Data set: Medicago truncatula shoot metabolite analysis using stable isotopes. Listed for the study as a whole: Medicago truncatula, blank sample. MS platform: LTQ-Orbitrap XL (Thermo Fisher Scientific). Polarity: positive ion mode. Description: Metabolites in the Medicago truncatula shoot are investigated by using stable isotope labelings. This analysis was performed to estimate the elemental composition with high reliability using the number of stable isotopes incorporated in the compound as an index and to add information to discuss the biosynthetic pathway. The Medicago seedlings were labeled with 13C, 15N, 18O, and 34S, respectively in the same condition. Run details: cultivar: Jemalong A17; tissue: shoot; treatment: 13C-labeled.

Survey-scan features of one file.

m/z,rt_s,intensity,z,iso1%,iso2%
530.428,1673,1.3e5,-,-,-
1146.674,1673,1.3e5,-,-,-
482.416,1673,1.3e5,-,-,-
860.546,1673,1.3e5,-,-,-
861.549,1673,1.2e5,-,-,-
862.552,1673,1.2e5,-,-,-
789.407,1673,1.2e5,1,48,-
858.449,1678,1.9e5,1,55,-
1119.681,1681,2.2e5,1,95,80
1118.678,1681,1.8e5,-,-,-
1137.711,1681,1.3e5,-,-,-
1075.534,1683,4.3e5,1,54,20
1092.560,1683,2.1e5,1,49,-
495.285,1685,6.4e5,-,-,-
492.275,1685,5.9e5,-,-,-
475.249,1685,5.6e5,-,-,-
491.272,1685,3.2e5,-,-,-
498.234,1685,3.2e5,-,-,-
499.238,1685,3.1e5,-,-,-
387.187,1685,3.1e5,-,-,-
386.184,1685,2.7e5,-,-,-
474.245,1685,2.6e5,-,-,-
500.241,1685,2.3e5,-,-,-
1119.560,1685,2.1e5,-,-,-
497.231,1685,2.1e5,-,-,-
522.313,1685,2.0e5,-,-,-
388.191,1685,2.0e5,-,-,-
521.310,1685,1.8e5,-,-,-
385.181,1685,1.7e5,-,-,-
221.175,1685,1.4e5,-,-,-
523.317,1685,1.3e5,-,-,-
490.269,1685,1.3e5,-,-,-
473.242,1685,1.3e5,-,-,-
496.228,1685,1.2e5,-,-,-
592.383,1690,4.4e5,-,-,-
1041.423,1690,2.6e5,1,48,15
591.379,1690,2.3e5,-,-,-
631.433,1690,1.6e5,-,-,-
590.376,1690,1.5e5,-,-,-
632.437,1690,1.4e5,-,-,-
630.430,1690,1.3e5,-,-,-
976.444,1692,6.4e5,2,116,-
633.364,1692,6.1e5,1,41,-
649.396,1692,5.8e5,1,36,8
781.438,1692,3.7e5,1,49,10
1002.529,1692,3.4e5,1,51,15
485.327,1692,3.3e5,1,33,-
106.386,1692,2.8e5,-,-,-
635.379,1692,2.4e5,1,35,-
696.397,1692,2.2e5,1,37,-
1357.733,1692,2.2e5,1,85,-
439.321,1692,2.0e5,1,36,-
1435.703,1692,1.9e5,2,174,-
421.311,1692,1.6e5,1,26,-
643.349,1692,1.5e5,1,40,-
106.497,1692,1.4e5,-,-,-
939.460,1692,1.4e5,1,47,-
793.402,1692,1.4e5,1,50,21
279.108,1692,1.3e5,-,-,-
108.278,1694,2.6e5,-,-,-
1016.508,1694,1.5e5,1,69,25
402.213,1694,1.5e5,-,-,-
401.210,1694,1.3e5,-,-,-
108.389,1694,1.3e5,-,-,-
403.217,1694,1.2e5,-,-,-
665.391,1696,2.9e5,1,33,-
943.491,1701,5.4e5,1,56,19
1012.633,1701,3.2e5,1,87,89
1011.630,1701,2.8e5,-,-,-
1010.626,1701,2.2e5,-,-,-
1009.623,1701,1.9e5,-,-,-
1008.619,1701,1.6e5,-,-,-
1221.592,1701,1.5e5,1,60,-
961.521,1701,1.4e5,1,42,-
811.449,1701,1.2e5,1,53,-
1007.616,1701,1.2e5,-,-,-
1106.540,1703,2.9e5,1,69,24
1089.513,1703,2.2e5,1,55,-
512.210,1707,3.1e5,2,67,-
1007.448,1707,2.3e5,1,63,51
1026.603,1707,1.8e5,1,91,69
1024.597,1707,1.5e5,1,99,-
971.487,1715,1.4e5,1,73,-
852.431,1717,3.5e5,1,82,27
851.428,1717,3.2e5,-,-,-
850.424,1717,2.8e5,-,-,-
849.421,1717,2.1e5,-,-,-
835.404,1717,1.5e5,1,64,-
834.401,1717,1.4e5,-,-,-
833.398,1717,1.2e5,-,-,-
257.072,1719,4.4e5,-,-,-
258.076,1719,3.7e5,-,-,-
256.069,1719,3.3e5,-,-,-
259.079,1719,3.0e5,-,-,-
255.066,1719,2.2e5,-,-,-
260.082,1719,1.7e5,-,-,-
167.013,1721,3.2e5,-,-,-
125.986,1721,2.1e5,-,-,-
503.281,1724,1.6e5,-,-,-
502.278,1724,1.5e5,-,-,-
